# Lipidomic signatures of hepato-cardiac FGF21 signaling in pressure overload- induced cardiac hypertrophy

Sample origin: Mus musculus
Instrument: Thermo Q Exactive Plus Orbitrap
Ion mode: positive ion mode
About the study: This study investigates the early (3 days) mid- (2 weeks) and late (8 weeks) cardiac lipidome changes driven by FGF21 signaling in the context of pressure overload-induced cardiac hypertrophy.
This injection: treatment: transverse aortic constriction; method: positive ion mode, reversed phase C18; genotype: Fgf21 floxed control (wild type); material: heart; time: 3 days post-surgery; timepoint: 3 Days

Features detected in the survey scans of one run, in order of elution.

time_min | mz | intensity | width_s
9.38 | 746.5697 | 1.3e5 | 18
9.38 | 180.1380 | 1.3e5 | 67
9.38 | 782.6067 | 1.1e5 | 10
9.38 | 728.6038 | 9.5e4 | 8
9.38 | 168.1017 | 8.0e4 | 18
9.38 | 366.2480 | 7.2e4 | 17
9.38 | 702.5803 | 6.6e4 | 15
9.38 | 430.3885 | 6.4e4 | 17
9.39 | 856.5810 | 2.9e5 | 15
9.39 | 628.7824 | 2.3e5 | 12
9.39 | 756.5912 | 2.2e5 | 14
9.39 | 728.5605 | 1.6e5 | 11
9.39 | 608.5251 | 8.3e4 | 29
9.39 | 186.1850 | 6.5e4 | 18
9.41 | 733.6222 | 1.1e6 | 13
9.41 | 320.2062 | 7.3e4 | 14
9.42 | 472.0889 | 1.2e5 | 18
9.42 | 796.6217 | 1.1e5 | 8
9.42 | 471.8381 | 9.0e4 | 15
9.42 | 402.2844 | 6.9e4 | 17
9.42 | 516.3315 | 6.1e4 | 17
9.43 | 789.5928 | 3.9e5 | 4
9.43 | 740.5211 | 2.0e5 | 17
9.43 | 195.1224 | 1.5e5 | 5
9.43 | 856.6846 | 1.3e5 | 14
9.44 | 877.6602 | 1.3e5 | 16
9.44 | 840.5699 | 8.2e4 | 8
9.46 | 184.0731 | 1.2e6 | 5
9.46 | 845.6386 | 7.7e4 | 19
9.46 | 267.1585 | 7.1e4 | 20
9.48 | 903.6791 | 6.2e4 | 9
9.48 | 743.5788 | 6.2e4 | 4
9.49 | 794.6043 | 1.4e6 | 15
9.49 | 809.0811 | 1.7e5 | 11
9.49 | 802.5709 | 1.0e5 | 15
9.49 | 857.6895 | 8.4e4 | 10
9.49 | 1207.8537 | 7.6e4 | 6
9.49 | 300.1439 | 6.2e4 | 6
9.51 | 184.0731 | 1.3e6 | 10
9.51 | 840.5873 | 4.1e5 | 16
9.51 | 780.5551 | 2.4e5 | 11
9.51 | 808.6192 | 1.3e5 | 14
9.51 | 889.5258 | 1.3e5 | 13
9.51 | 756.5539 | 1.2e5 | 30
9.51 | 196.7740 | 1.1e5 | 9
9.51 | 728.5492 | 9.6e4 | 8
9.51 | 595.6640 | 9.3e4 | 9
9.51 | 284.2062 | 6.2e4 | 21
9.52 | 830.6370 | 2.7e5 | 21
9.52 | 741.5250 | 9.0e4 | 15
9.52 | 166.1224 | 6.7e4 | 18
9.54 | 1201.3795 | 1.7e5 | 6
9.54 | 577.5188 | 1.4e5 | 18
9.54 | 919.7084 | 1.3e5 | 10
9.54 | 876.5716 | 1.2e5 | 13
9.54 | 551.3041 | 1.1e5 | 11
9.54 | 798.0920 | 1.0e5 | 10
9.54 | 540.4469 | 8.9e4 | 57
9.54 | 803.5749 | 8.4e4 | 8
9.54 | 239.1273 | 8.1e4 | 26
9.54 | 806.6056 | 7.8e4 | 9
9.54 | 785.8734 | 7.3e4 | 13
9.54 | 1449.0459 | 7.1e4 | 8
9.54 | 805.6410 | 7.1e4 | 8
9.56 | 814.6220 | 1.0e6 | 22
9.56 | 824.5560 | 5.0e5 | 16
9.56 | 684.5566 | 4.8e5 | 9
9.56 | 844.6202 | 2.5e5 | 10
9.56 | 841.5919 | 2.3e5 | 15
9.56 | 721.5490 | 1.1e5 | 13
9.56 | 198.1486 | 8.7e4 | 62
9.56 | 706.4960 | 8.6e4 | 6
9.56 | 762.5604 | 8.0e4 | 8
9.56 | 1242.3517 | 7.6e4 | 6
9.56 | 805.5742 | 7.6e4 | 7
9.56 | 192.0647 | 7.2e4 | 6
9.56 | 607.3635 | 6.8e4 | 9
9.56 | 1237.8354 | 6.7e4 | 14
9.58 | 778.5547 | 1.4e6 | 10
9.58 | 327.0774 | 4.3e5 | 9
9.58 | 240.2431 | 2.8e5 | 258
9.58 | 195.1224 | 2.4e5 | 11
9.58 | 607.3907 | 2.3e5 | 9
9.58 | 876.6587 | 2.0e5 | 19
9.58 | 251.0463 | 2.0e5 | 9
9.58 | 1384.9738 | 1.8e5 | 7
9.58 | 233.0358 | 1.6e5 | 9
9.58 | 844.6354 | 1.5e5 | 17
9.58 | 836.5445 | 1.2e5 | 30
9.58 | 1325.8977 | 1.0e5 | 7
9.58 | 893.5588 | 9.8e4 | 9
9.58 | 838.6038 | 9.8e4 | 5
9.58 | 1471.0271 | 9.1e4 | 8
9.58 | 890.5239 | 8.7e4 | 14
9.58 | 784.5697 | 7.8e4 | 9
9.58 | 870.5500 | 7.8e4 | 13
9.58 | 348.3254 | 6.7e4 | 29
9.58 | 298.1855 | 6.5e4 | 55
9.60 | 169.1698 | 1.5e6 | 254
9.60 | 1342.9254 | 8.4e5 | 8
